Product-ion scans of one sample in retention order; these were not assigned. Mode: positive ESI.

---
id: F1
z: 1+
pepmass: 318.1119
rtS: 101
masses: [272.0800, 278.0493, 290.0903, 254.0687, 273.0840, 295.0964, 277.0515, 236.0580, 160.0519, 296.0594, 272.8537, 276.0562, 254.8429, 95.0853]
heights: [100, 36, 33, 13, 7, 7, 5, 3, 3, 3, 3, 2, 2, 2]

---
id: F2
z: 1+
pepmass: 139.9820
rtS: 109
masses: [116.9659, 139.9819, 74.0963, 80.9449, 117.9658, 98.9553, 115.9698, 97.0647, 95.0854, 93.0698, 121.0282]
heights: [100, 74, 8, 8, 5, 5, 4, 3, 3, 3, 3]

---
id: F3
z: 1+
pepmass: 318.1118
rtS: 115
masses: [272.0801, 290.0901, 278.0498, 254.0693, 295.0964, 273.0832, 102.0912, 254.9128, 296.0599, 277.0538, 229.0751, 171.1156, 253.8784, 90.9768]
heights: [100, 37, 32, 11, 11, 8, 4, 3, 3, 3, 2, 2, 2, 2]

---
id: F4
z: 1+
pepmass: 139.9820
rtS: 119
masses: [116.9659, 139.9819, 74.0963, 80.9449, 117.9658, 98.9553, 115.9699, 97.0647, 95.0854, 121.0282, 83.0490, 93.0698, 95.0489]
heights: [100, 74, 9, 9, 5, 5, 4, 3, 3, 3, 2, 2, 2]

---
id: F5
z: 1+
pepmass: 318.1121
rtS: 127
masses: [272.0799, 290.0910, 278.0497, 254.0696, 273.0817, 295.0947, 272.8531, 231.0640, 160.0509, 236.0589, 107.0852, 102.0915, 229.0747, 291.0932]
heights: [100, 30, 24, 14, 8, 7, 4, 3, 3, 2, 2, 2, 2, 2]

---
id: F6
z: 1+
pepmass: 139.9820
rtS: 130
masses: [116.9659, 139.9818, 74.0963, 80.9449, 117.9658, 98.9553, 97.0646, 115.9698, 95.0853, 83.0490, 121.0281, 93.0698, 95.0490]
heights: [100, 74, 11, 8, 6, 5, 4, 3, 3, 3, 3, 3, 2]

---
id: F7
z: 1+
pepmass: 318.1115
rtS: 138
masses: [272.0800, 290.0899, 278.0488, 295.0956, 254.0695, 273.0831, 102.0910, 160.0518, 229.0747, 231.0644, 253.8801, 236.0591]
heights: [100, 27, 26, 10, 10, 4, 4, 3, 3, 2, 2, 2]

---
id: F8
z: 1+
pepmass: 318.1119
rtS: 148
masses: [272.0802, 290.0905, 278.0491, 102.0912, 295.0961, 254.0701, 70.9865, 272.0509, 273.0831, 103.0947, 229.0730, 254.9126]
heights: [100, 38, 15, 14, 11, 11, 4, 4, 3, 3, 3, 3]

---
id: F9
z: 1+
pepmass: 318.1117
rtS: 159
masses: [272.0802, 290.0909, 102.0912, 278.0495, 295.0956, 254.0699, 103.0944, 273.0828, 291.0922, 229.0760]
heights: [100, 33, 17, 15, 12, 12, 9, 8, 3, 2]

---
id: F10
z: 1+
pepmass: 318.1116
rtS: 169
masses: [272.0800, 290.0903, 295.0962, 254.0691, 278.0494, 273.0836, 102.0910, 229.0748, 69.0701, 236.0589, 254.9131]
heights: [100, 35, 16, 14, 13, 7, 3, 3, 3, 2, 2]

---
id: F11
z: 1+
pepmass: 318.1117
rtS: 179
masses: [272.0801, 290.0903, 254.0692, 295.0964, 278.0500, 273.0840, 102.0913, 231.0651]
heights: [100, 30, 12, 11, 9, 5, 5, 3]

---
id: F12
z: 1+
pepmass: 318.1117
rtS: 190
masses: [272.0799, 290.0907, 254.0700, 295.0959, 278.0489, 273.0829, 102.0911, 277.0882, 155.0696]
heights: [100, 38, 15, 13, 12, 8, 4, 2, 2]

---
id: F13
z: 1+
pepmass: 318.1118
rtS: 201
masses: [272.0801, 290.0907, 278.0496, 295.0957, 254.0688, 273.0821, 102.0912, 155.0701]
heights: [100, 32, 13, 13, 9, 7, 6, 2]

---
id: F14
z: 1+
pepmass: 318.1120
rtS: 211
masses: [272.0801, 290.0907, 295.0960, 277.1397, 254.0699, 278.0500, 273.0836, 211.0633, 236.0587]
heights: [100, 34, 18, 14, 10, 7, 3, 2, 2]

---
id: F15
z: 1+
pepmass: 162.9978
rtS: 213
masses: [139.9819, 140.0296, 116.9660, 117.0696, 80.9450, 145.0644, 140.9818, 107.0855, 79.0541, 138.9857, 100.0241, 135.0804, 98.9551, 123.0435, 107.0491, 122.0600, 93.0697, 138.0340]
heights: [100, 46, 27, 10, 8, 8, 6, 5, 5, 5, 4, 4, 4, 4, 4, 4, 3, 3]

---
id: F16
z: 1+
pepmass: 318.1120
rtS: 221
masses: [272.0802, 290.0908, 295.0951, 254.0699, 273.0837, 278.0496, 277.0860, 318.1120, 277.1411]
heights: [100, 30, 19, 12, 6, 6, 4, 2, 2]

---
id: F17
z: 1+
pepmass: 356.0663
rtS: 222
masses: [253.9980, 328.0706, 272.0081, 240.9662, 226.9502, 90.9764, 212.9709, 220.9341, 329.0730, 295.0247, 235.9872, 315.2301, 288.9218, 230.9804, 273.0125, 214.1069, 287.8836, 81.0695]
heights: [100, 91, 65, 21, 16, 14, 14, 11, 9, 5, 5, 5, 4, 4, 3, 3, 3, 3]

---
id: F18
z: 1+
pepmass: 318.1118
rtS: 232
masses: [272.0801, 290.0905, 295.0961, 254.0686, 278.0493, 273.0832, 236.0598, 277.1406]
heights: [100, 36, 21, 10, 9, 7, 5, 2]

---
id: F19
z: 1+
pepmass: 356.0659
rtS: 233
masses: [253.9980, 328.0709, 272.0087, 240.9667, 226.9503, 212.9708, 90.9767, 220.9342, 235.9873, 329.0729, 230.9814, 288.9207, 255.0004, 273.0081, 214.1062, 295.0255, 95.0855, 315.2307]
heights: [100, 97, 59, 25, 23, 14, 14, 12, 11, 9, 5, 4, 4, 4, 4, 3, 3, 3]

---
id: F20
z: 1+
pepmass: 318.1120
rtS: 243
masses: [272.0801, 290.0902, 295.0956, 254.0694, 273.0830, 277.1046, 278.0499, 236.0591, 318.1142]
heights: [100, 28, 18, 11, 7, 6, 5, 4, 3]

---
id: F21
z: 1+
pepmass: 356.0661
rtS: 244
masses: [253.9979, 328.0710, 272.0087, 240.9664, 226.9512, 212.9718, 235.9874, 90.9765, 295.0240, 220.9349, 230.9814, 255.0009, 254.0244, 315.2315, 214.1059, 258.9770, 288.9205, 81.0702]
heights: [100, 77, 58, 27, 19, 17, 12, 11, 9, 4, 4, 4, 4, 3, 3, 3, 3, 3]

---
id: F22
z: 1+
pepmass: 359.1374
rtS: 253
masses: [272.0801, 290.0908, 295.0959, 278.0502, 319.0761, 74.0964, 254.0700, 273.0840, 277.0860, 337.0877, 236.0585, 277.0559, 313.1061, 140.0681, 214.1076]
heights: [100, 25, 24, 19, 10, 9, 8, 7, 7, 4, 3, 3, 3, 2, 2]

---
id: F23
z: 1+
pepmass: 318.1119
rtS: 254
masses: [272.0801, 290.0906, 295.0958, 254.0694, 273.0833, 278.0508, 277.0857, 236.0592, 229.0742, 313.1063, 318.1131, 211.0645]
heights: [100, 28, 19, 12, 6, 5, 4, 3, 3, 3, 3, 2]

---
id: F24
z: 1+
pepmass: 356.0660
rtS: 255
masses: [253.9979, 328.0706, 272.0085, 240.9660, 226.9508, 212.9714, 235.9866, 90.9764, 220.9342, 230.9819, 315.2314, 329.0725, 295.0250, 255.0020, 95.0855, 81.0701, 214.1069, 109.1011]
heights: [100, 93, 63, 26, 24, 15, 14, 13, 9, 8, 6, 6, 4, 3, 2, 2, 2, 2]

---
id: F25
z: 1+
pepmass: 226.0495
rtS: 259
masses: [184.0965, 162.0069, 84.9595, 90.9765, 185.0999, 139.0752, 143.9965, 167.0699, 185.0229, 161.9691, 199.0191, 125.0593, 185.9871, 180.0177, 157.9930, 102.9701, 117.9793, 166.0858]
heights: [100, 48, 25, 18, 17, 15, 13, 12, 12, 11, 11, 9, 8, 8, 5, 5, 4, 3]

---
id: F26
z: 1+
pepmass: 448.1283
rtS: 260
masses: [392.0655, 448.1284, 336.0030, 393.0683, 345.0157, 384.0267, 350.0543, 374.0540, 272.0786, 337.0068, 334.9927, 278.9812]
heights: [100, 46, 24, 13, 9, 7, 6, 6, 3, 3, 2, 2]

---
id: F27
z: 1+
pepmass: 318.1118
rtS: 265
masses: [272.0801, 290.0905, 295.0958, 254.0686, 273.0832, 277.0863, 236.0578, 278.0522, 318.1118, 296.0991, 313.1064, 229.0750]
heights: [100, 31, 23, 11, 5, 4, 4, 4, 3, 2, 2, 2]

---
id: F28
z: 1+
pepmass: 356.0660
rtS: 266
masses: [253.9978, 328.0709, 272.0083, 226.9505, 240.9664, 90.9766, 235.9877, 212.9720, 255.0000, 329.0727, 230.9816, 315.2296, 295.0241, 220.9342, 214.1076, 281.9932, 258.9775, 273.0108]
heights: [100, 82, 46, 22, 18, 14, 13, 12, 10, 10, 7, 3, 3, 3, 3, 3, 3, 2]

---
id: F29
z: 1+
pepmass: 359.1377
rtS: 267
masses: [272.0802, 295.0956, 290.0906, 278.0498, 319.0767, 254.0696, 74.0964, 277.0861, 273.0830, 318.1124, 337.0865, 313.1074, 277.0535, 140.0677, 236.0592]
heights: [100, 34, 32, 23, 10, 9, 8, 7, 7, 6, 5, 5, 5, 5, 2]

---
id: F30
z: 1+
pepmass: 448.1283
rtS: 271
masses: [392.0654, 448.1281, 336.0035, 393.0684, 345.0158, 278.9820, 374.0552, 384.0272, 180.1015, 350.0553, 308.0093, 337.0066, 229.0762]
heights: [100, 44, 28, 13, 13, 7, 6, 3, 3, 3, 2, 2, 2]

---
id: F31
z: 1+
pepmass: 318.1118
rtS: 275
masses: [272.0800, 290.0905, 295.0956, 254.0692, 273.0822, 277.0866, 318.1133, 313.1060, 236.0591, 278.0491, 229.0751, 291.0936]
heights: [100, 33, 24, 9, 6, 5, 4, 3, 3, 2, 2, 2]

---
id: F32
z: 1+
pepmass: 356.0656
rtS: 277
masses: [253.9978, 328.0710, 272.0085, 240.9664, 226.9502, 212.9717, 235.9870, 90.9765, 230.9822, 295.0255, 220.9341, 255.0016, 329.0734, 315.2310, 328.1100, 288.9233, 194.9610, 272.0365]
heights: [100, 90, 62, 21, 21, 14, 13, 13, 13, 11, 8, 8, 8, 4, 3, 3, 3, 3]

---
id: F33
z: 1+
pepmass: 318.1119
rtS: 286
masses: [272.0801, 290.0907, 295.0959, 254.0698, 273.0833, 277.0852, 318.1122, 229.0743, 236.0593, 313.1064, 278.0498]
heights: [100, 30, 25, 10, 7, 5, 3, 3, 3, 3, 3]

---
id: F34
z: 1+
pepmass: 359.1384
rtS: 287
masses: [272.0802, 295.0959, 290.0909, 278.0497, 318.1125, 277.0838, 254.0695, 273.0829, 313.1063, 319.0760, 74.0962, 214.1072, 337.0903, 296.0992]
heights: [100, 36, 32, 13, 12, 10, 10, 9, 6, 6, 5, 4, 3, 2]

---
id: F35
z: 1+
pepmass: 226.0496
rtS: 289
masses: [184.0966, 162.0071, 84.9596, 185.1000, 139.0751, 90.9766, 143.9965, 185.0231, 161.9696, 167.0700, 125.0597, 199.0189, 180.0175, 117.9798, 102.9700, 157.9922, 184.9855, 185.9868]
heights: [100, 50, 26, 18, 15, 15, 15, 13, 12, 11, 10, 7, 7, 6, 6, 5, 4, 4]

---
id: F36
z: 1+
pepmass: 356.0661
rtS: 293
masses: [253.9979, 328.0708, 272.0084, 226.9507, 240.9669, 90.9767, 315.1094, 235.9867, 212.9707, 295.0251, 214.1071, 220.9342, 315.2312, 230.9817, 255.0012, 71.0177, 288.9232, 184.1329]
heights: [100, 92, 61, 27, 26, 18, 16, 15, 15, 12, 10, 10, 6, 6, 6, 5, 4, 4]

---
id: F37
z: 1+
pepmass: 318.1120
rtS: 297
masses: [272.0801, 290.0906, 295.0959, 254.0685, 273.0841, 277.0858, 318.1134, 313.1066, 236.0585, 296.0994, 60.0445, 211.0642]
heights: [100, 29, 24, 8, 5, 4, 4, 3, 3, 3, 2, 2]

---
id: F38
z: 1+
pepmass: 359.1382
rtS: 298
masses: [272.0803, 295.0957, 290.0909, 278.0497, 254.0686, 318.1117, 277.0839, 273.0842, 313.1064, 89.0597, 74.0964, 149.0960, 343.2095, 319.0764, 193.1220, 236.0597, 214.1065, 121.0645]
heights: [100, 41, 28, 11, 11, 10, 7, 7, 5, 5, 5, 5, 5, 3, 3, 3, 3, 2]

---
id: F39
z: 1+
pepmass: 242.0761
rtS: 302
masses: [200.1175, 177.9792, 159.9688, 199.1156, 242.0756, 219.0559, 200.9956, 131.9743, 165.0908, 201.1203, 200.2008, 81.0698, 183.1029, 57.0702, 109.1012, 69.0698, 93.0695, 155.0967]
heights: [100, 29, 22, 22, 20, 14, 12, 10, 9, 8, 8, 7, 7, 4, 4, 4, 4, 4]

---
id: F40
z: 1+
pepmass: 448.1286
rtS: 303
masses: [392.0657, 448.1283, 336.0042, 393.0677, 345.0161, 374.0543, 384.0253, 89.0596, 149.0956, 278.9814, 133.0861, 272.0810]
heights: [100, 46, 23, 12, 8, 7, 6, 4, 4, 2, 2, 2]

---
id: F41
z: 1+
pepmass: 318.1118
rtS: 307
masses: [272.0801, 290.0904, 295.0957, 254.0691, 273.0832, 277.0861, 318.1118, 313.1077, 236.0591, 60.0445, 229.0744, 296.0986, 278.1742]
heights: [100, 35, 29, 12, 8, 6, 5, 4, 4, 3, 3, 3, 2]

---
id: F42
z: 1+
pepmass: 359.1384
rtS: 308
masses: [272.0802, 295.0958, 290.0907, 318.1119, 254.0686, 278.0501, 277.0839, 273.0826, 74.0963, 313.1060, 319.0764, 337.0880, 296.1002, 214.1068]
heights: [100, 46, 34, 13, 12, 9, 9, 7, 6, 6, 4, 4, 4, 2]

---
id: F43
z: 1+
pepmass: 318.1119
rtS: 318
masses: [272.0802, 295.0960, 290.0905, 254.0688, 318.1127, 273.0836, 60.0446, 277.0868, 236.0576, 278.1750, 313.1064]
heights: [100, 29, 28, 11, 6, 5, 5, 4, 4, 3, 3]

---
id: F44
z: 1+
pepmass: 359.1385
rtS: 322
masses: [272.0802, 295.0959, 290.0904, 318.1123, 254.0693, 277.0854, 74.0962, 278.0502, 313.1062, 273.0834, 214.1071, 236.0597, 340.2262, 319.0768, 296.0987]
heights: [100, 43, 33, 16, 11, 9, 7, 7, 6, 6, 5, 4, 4, 2, 2]

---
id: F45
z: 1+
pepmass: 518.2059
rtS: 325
masses: [446.1842, 428.1745, 164.0289, 120.0031, 469.1999, 447.1855, 69.9874, 69.9915, 434.1923, 478.2155, 464.1926, 90.9764, 429.1733, 490.2101, 377.1597, 274.7504, 98.0938]
heights: [100, 43, 36, 33, 30, 15, 9, 9, 8, 8, 4, 3, 3, 3, 3, 2, 2]

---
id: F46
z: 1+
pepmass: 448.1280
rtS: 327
masses: [392.0657, 448.1284, 336.0022, 393.0693, 384.0264, 345.0140, 350.0543, 356.0312, 272.0810, 374.0532, 214.1076, 91.8734]
heights: [100, 39, 22, 12, 10, 10, 5, 4, 3, 3, 2, 2]

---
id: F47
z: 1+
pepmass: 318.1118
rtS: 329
masses: [272.0800, 290.0906, 295.0959, 60.0445, 254.0692, 273.0840, 277.0865, 318.1098, 278.1748, 229.0747, 121.0647, 236.0600, 296.0992, 313.1069]
heights: [100, 29, 28, 10, 9, 6, 6, 5, 4, 3, 3, 3, 3, 3]

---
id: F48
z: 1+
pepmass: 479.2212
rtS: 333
masses: [412.1781, 394.1664, 435.1941, 164.0289, 120.0031, 413.1806, 434.1886, 430.1875, 436.1946, 416.2415, 285.7274, 241.1349, 269.2546, 167.0090, 72.9516]
heights: [100, 34, 33, 19, 16, 13, 7, 5, 4, 4, 4, 3, 3, 3, 3]

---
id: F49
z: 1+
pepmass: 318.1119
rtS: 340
masses: [272.0802, 295.0960, 290.0907, 60.0446, 254.0692, 318.1128, 277.0857, 273.0839, 236.0579, 313.1058, 278.1743, 300.2892, 296.1003, 282.2785, 229.0741, 81.0698]
heights: [100, 35, 34, 22, 11, 8, 7, 7, 5, 4, 4, 4, 3, 3, 3, 3]

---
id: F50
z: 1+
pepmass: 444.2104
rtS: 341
masses: [444.2114, 400.1850, 401.1887, 74.0965, 71.0438, 109.1006, 113.0589, 147.9988, 360.2980, 285.0927, 328.1797]
heights: [100, 65, 11, 4, 4, 3, 2, 2, 2, 2, 2]

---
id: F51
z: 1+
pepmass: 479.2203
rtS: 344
masses: [412.1785, 435.1942, 394.1674, 413.1834, 430.1891, 69.9541, 164.0293, 456.2073, 120.0028, 69.9500, 436.1978, 437.1890, 395.1709]
heights: [100, 41, 34, 15, 13, 10, 8, 7, 4, 4, 4, 3, 3]

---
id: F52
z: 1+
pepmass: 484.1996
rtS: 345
masses: [412.1783, 444.2113, 400.1851, 435.1961, 394.1656, 413.1824, 430.1890, 102.0916, 456.2006, 455.3141, 479.2183, 436.1974, 451.6773]
heights: [100, 87, 48, 30, 28, 16, 15, 7, 7, 5, 5, 5, 3]

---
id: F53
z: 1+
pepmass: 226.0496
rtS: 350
masses: [184.0966, 162.0070, 161.9693, 84.9595, 185.1000, 185.0229, 139.0751, 143.9964, 167.0700, 90.9765, 184.9855, 125.0596, 117.9795, 180.0177, 140.9957, 114.9560, 115.9638, 132.9664]
heights: [100, 36, 21, 17, 17, 13, 12, 11, 10, 10, 10, 10, 8, 5, 5, 4, 4, 4]

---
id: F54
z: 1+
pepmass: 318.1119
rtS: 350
masses: [272.0802, 290.0905, 295.0957, 60.0445, 254.0684, 318.1140, 273.0828, 282.2804, 278.1756, 277.0867, 236.0594, 300.2884, 313.1068, 229.0746, 296.0985, 121.0645, 81.0699]
heights: [100, 37, 30, 26, 13, 8, 7, 6, 6, 5, 5, 5, 4, 3, 3, 3, 3]

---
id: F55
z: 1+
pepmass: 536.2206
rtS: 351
masses: [454.1665, 410.1402, 408.1256, 495.1932, 455.1699, 472.1766, 411.1429, 496.1962, 409.1318, 451.1653]
heights: [100, 52, 20, 19, 14, 10, 9, 3, 3, 2]

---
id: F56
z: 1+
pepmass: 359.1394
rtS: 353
masses: [272.0800, 295.0958, 290.0911, 214.1072, 254.0703, 318.1115, 340.2265, 277.0849, 170.1170, 313.1059, 278.0494, 74.0964, 273.0821, 337.0880, 296.0977, 81.0697]
heights: [100, 39, 24, 18, 10, 9, 7, 7, 7, 7, 6, 3, 2, 2, 2, 2]

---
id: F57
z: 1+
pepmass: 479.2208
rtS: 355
masses: [412.1784, 435.1946, 394.1672, 430.1896, 413.1816, 456.2046, 164.0289, 436.1985, 306.2768, 479.2197, 395.1703, 120.0030, 69.9507]
heights: [100, 34, 32, 13, 12, 6, 5, 5, 4, 3, 3, 3, 2]

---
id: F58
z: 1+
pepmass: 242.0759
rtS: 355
masses: [200.1173, 199.1154, 242.0775, 177.9796, 165.0907, 159.9691, 183.1018, 200.2006, 200.9949, 131.9742, 95.0854, 201.1183, 57.0701, 121.1007, 171.1165, 86.0965, 155.0955, 153.0909]
heights: [100, 25, 14, 12, 10, 9, 8, 8, 8, 4, 4, 4, 4, 4, 4, 4, 4, 4]

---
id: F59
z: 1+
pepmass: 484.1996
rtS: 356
masses: [412.1784, 444.2107, 400.1845, 435.1942, 394.1673, 413.1829, 430.1888, 456.2044, 436.1995, 395.1740, 230.0328]
heights: [100, 73, 39, 34, 31, 13, 11, 5, 4, 2, 2]

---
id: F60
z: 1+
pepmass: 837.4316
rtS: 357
masses: [412.1786, 394.1681, 435.1948, 793.4081, 749.3828, 413.1814, 430.1886, 395.1701, 794.4058, 436.1956, 750.3795, 456.2057, 837.4269, 230.0347, 201.1630, 376.1531]
heights: [100, 40, 23, 21, 20, 14, 8, 7, 6, 6, 4, 3, 3, 2, 2, 2]

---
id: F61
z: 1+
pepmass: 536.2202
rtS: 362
masses: [454.1663, 410.1400, 408.1246, 495.1924, 455.1689, 472.1772, 411.1435, 451.1679, 496.1957, 409.1257]
heights: [100, 53, 22, 21, 20, 9, 7, 5, 4, 4]

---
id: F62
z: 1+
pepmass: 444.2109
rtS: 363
masses: [444.2109, 400.1848, 401.1880, 87.9765, 62.9816]
heights: [100, 62, 10, 2, 1]

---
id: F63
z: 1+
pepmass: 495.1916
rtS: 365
masses: [454.1662, 410.1408, 408.1245, 495.1941, 451.1663, 455.1695, 411.1450, 454.2270, 390.1179, 281.1015, 207.9758, 83.9595]
heights: [100, 71, 44, 25, 15, 14, 11, 4, 3, 3, 3, 3]

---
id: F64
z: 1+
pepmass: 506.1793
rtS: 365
masses: [462.1562, 463.1578, 157.0521, 106.1212, 503.1856, 430.0526, 132.1177, 107.0335]
heights: [100, 10, 6, 6, 6, 6, 5, 5]

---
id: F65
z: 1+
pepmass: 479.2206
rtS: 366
masses: [412.1786, 435.1947, 394.1673, 337.2731, 413.1819, 430.1894, 338.2759, 436.1994, 456.2020, 395.1694, 479.2275, 95.0854, 67.0542, 81.0698, 164.0290, 431.1913]
heights: [100, 37, 31, 20, 13, 11, 6, 5, 5, 5, 3, 3, 3, 3, 3, 2]

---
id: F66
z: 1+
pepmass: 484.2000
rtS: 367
masses: [412.1784, 444.2112, 400.1850, 394.1674, 435.1952, 413.1820, 430.1891, 456.2014, 436.1960, 395.1709, 479.2233, 416.1713, 438.1924]
heights: [100, 96, 53, 35, 34, 14, 14, 10, 5, 5, 5, 3, 2]

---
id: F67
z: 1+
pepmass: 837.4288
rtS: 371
masses: [412.1784, 394.1682, 435.1931, 749.3857, 793.4048, 413.1821, 430.1874, 794.4153, 230.0331, 412.2336, 750.3790, 145.1002, 817.8796, 542.9407, 105.0699, 59.0593, 273.7639, 645.7064]
heights: [100, 46, 27, 19, 16, 15, 12, 6, 4, 3, 3, 3, 3, 3, 3, 3, 3, 3]

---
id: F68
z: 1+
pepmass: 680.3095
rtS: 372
masses: [465.1304, 609.2597, 412.1550, 680.3119, 637.2917, 610.2639, 438.1458, 421.1376, 440.1861, 495.2658, 364.0710, 442.2036, 392.0653, 288.0521, 512.2073, 391.0561, 466.1371, 336.0737]
heights: [100, 81, 48, 33, 20, 11, 10, 10, 9, 8, 8, 8, 7, 7, 7, 6, 5, 5]

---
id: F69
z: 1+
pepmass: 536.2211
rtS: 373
masses: [454.1664, 410.1399, 408.1238, 495.1935, 455.1687, 411.1447, 472.1773, 451.1656, 409.1278, 412.1805, 496.1957, 70.9797]
heights: [100, 52, 28, 27, 17, 9, 8, 3, 3, 2, 2, 2]

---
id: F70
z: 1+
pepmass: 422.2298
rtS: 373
masses: [422.2336, 382.1542, 381.1406, 351.1132, 153.0546, 210.0375, 323.1170, 382.2359, 136.1137, 190.2202, 246.0651]
heights: [100, 89, 54, 27, 23, 21, 11, 9, 6, 5, 4]

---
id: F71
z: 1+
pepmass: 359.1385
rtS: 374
masses: [272.0800, 295.0963, 290.0902, 214.1069, 318.1116, 340.2261, 254.0693, 170.1171, 277.0865, 273.0842, 278.0491, 236.0600, 145.1006, 74.0962, 313.1050, 215.1086, 291.0930, 107.0856]
heights: [100, 43, 35, 31, 17, 14, 12, 10, 7, 5, 4, 4, 4, 4, 3, 3, 3, 3]

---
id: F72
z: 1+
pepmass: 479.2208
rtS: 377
masses: [412.1783, 435.1942, 394.1672, 430.1891, 413.1804, 456.2064, 438.2236, 436.1981, 164.0295, 479.2224]
heights: [100, 39, 33, 10, 10, 5, 5, 4, 4, 3]

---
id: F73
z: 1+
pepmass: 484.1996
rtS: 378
masses: [444.2109, 412.1785, 400.1849, 435.1952, 394.1666, 413.1804, 430.1896, 456.2056, 436.1960, 479.2213, 395.1736, 102.0910, 438.1953]
heights: [100, 98, 47, 35, 30, 15, 14, 9, 4, 3, 2, 2, 2]

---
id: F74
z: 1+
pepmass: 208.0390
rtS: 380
masses: [84.9595, 143.9966, 167.0125, 125.9860, 102.9701, 120.9806, 162.0071, 73.0647, 120.0806, 185.0232, 167.1064]
heights: [100, 57, 29, 25, 23, 11, 8, 4, 3, 3, 2]

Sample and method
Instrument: Q Exactive
Run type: medium control
Method: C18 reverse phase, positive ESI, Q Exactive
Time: 3 weeks
Extract: ethyl acetate
Material: fungal culture extract
Project: Chemical and Genetic Fungal Diversity
Keywords: LCMS, ALTERNARIA
MassIVE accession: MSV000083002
